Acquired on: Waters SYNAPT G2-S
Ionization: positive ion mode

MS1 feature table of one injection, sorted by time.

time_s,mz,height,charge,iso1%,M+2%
1001,774.5825,3.9e2,-,-,-
1005,763.2151,2.8e3,-,-,-
1005,614.1791,2.0e3,1,34,-
1005,764.5348,9.3e2,-,-,-
1005,817.6753,9.3e2,1,81,-
1005,490.0539,7.1e2,-,-,-
1005,813.6326,6.3e2,-,-,-
1005,564.3524,5.4e2,-,-,-
1005,325.2095,5.1e2,-,-,-
1005,697.6497,5.0e2,-,-,-
1005,236.2000,4.8e2,-,-,-
1005,663.6253,4.4e2,-,-,-
1005,788.5895,4.3e2,-,-,-
1008,242.2834,1.3e3,-,-,-
1008,824.7716,1.1e3,-,-,-
1008,556.4388,9.0e2,-,-,-
1008,256.2628,8.2e2,-,-,-
1008,607.3814,8.1e2,-,-,-
1008,808.7253,7.2e2,-,-,-
1008,341.3510,6.8e2,-,-,-
1008,245.1492,6.6e2,-,-,-
1008,313.3208,6.4e2,-,-,-
1008,693.1832,5.7e2,-,-,-
1008,432.0863,5.2e2,-,-,-
1008,733.5440,4.6e2,-,-,-
1008,546.3986,4.6e2,-,-,-
1008,288.2884,4.4e2,-,-,-
1008,702.4090,4.1e2,-,-,-
1008,553.4387,3.6e2,-,-,-
1013,487.5069,1.1e3,-,-,-
1013,210.1562,9.7e2,-,-,-
1013,577.5147,9.4e2,-,-,-
1013,600.4698,8.3e2,-,-,-
1013,759.5630,8.0e2,-,-,-
1013,292.1896,6.1e2,-,-,-
1017,206.1174,1.3e3,-,-,-
1017,723.5087,1.2e3,-,-,-
1017,817.6516,1.1e3,1,56,-
1017,843.6643,9.6e2,-,-,-
1017,103.0759,6.9e2,-,-,-
1017,842.6536,6.7e2,-,-,-
1017,401.9832,4.9e2,-,-,-
1017,255.2312,4.3e2,-,-,-
1017,807.7138,4.3e2,-,-,-
1017,638.6062,3.8e2,-,-,-
1022,308.1849,3.3e3,-,-,-
1022,192.1375,1.0e3,-,-,-
1022,584.4730,6.0e2,-,-,-
1022,765.5388,5.6e2,-,-,-
1022,413.2632,4.3e2,-,-,-
1022,748.5370,3.7e2,-,-,-
1025,133.0864,2.0e3,-,-,-
1025,241.2349,1.2e3,-,-,-
1025,195.1132,9.2e2,-,-,-
1025,539.1617,8.9e2,-,-,-
1025,388.3899,8.8e2,-,-,-
1025,261.1957,7.4e2,-,-,-
1025,441.3197,6.9e2,-,-,-
1025,751.5243,6.7e2,-,-,-
1025,269.2657,6.1e2,-,-,-
1025,835.5822,6.0e2,-,-,-
1025,775.6092,5.8e2,-,-,-
1025,821.7305,5.4e2,-,-,-
1025,774.5980,4.9e2,-,-,-
1025,179.1175,4.6e2,-,-,-
1025,752.6337,4.2e2,-,-,-
1025,309.1921,4.1e2,-,-,-
1025,223.1439,3.9e2,-,-,-
1025,250.1805,3.6e2,-,-,-
1030,613.1802,4.4e3,-,-,-
1030,837.2332,2.8e3,1,40,-
1030,465.3422,5.9e2,-,-,-
1030,764.6380,5.6e2,-,-,-
1030,376.3559,5.5e2,-,-,-
1030,389.3962,5.0e2,-,-,-
1030,149.0603,4.6e2,-,-,-
1030,281.1801,3.6e2,-,-,-
1034,788.6063,9.5e2,-,-,-
1034,600.4633,8.6e2,-,-,-
1034,327.0767,7.1e2,-,-,-
1034,292.1921,5.3e2,-,-,-
1034,590.4265,5.1e2,-,-,-
1034,318.2795,4.4e2,-,-,-
1037,537.1638,3.3e3,-,-,-
1037,409.2807,1.4e3,-,-,-
1037,170.1366,1.0e3,-,-,-
1037,195.1223,1.0e3,-,-,-
1037,495.2641,9.0e2,-,-,-
1037,832.6760,8.5e2,-,-,-
1037,328.2082,7.0e2,-,-,-
1037,290.1733,6.4e2,-,-,-
1037,578.1241,4.8e2,-,-,-
1037,182.1731,4.8e2,-,-,-
1042,814.6370,8.4e2,-,-,-
1042,844.6755,7.8e2,-,-,-
1042,181.1341,7.8e2,-,-,-
1042,262.1790,5.6e2,-,-,-
1042,475.0007,5.0e2,-,-,-
1042,369.3510,4.2e2,-,-,-
1046,296.2942,1.7e3,-,-,-
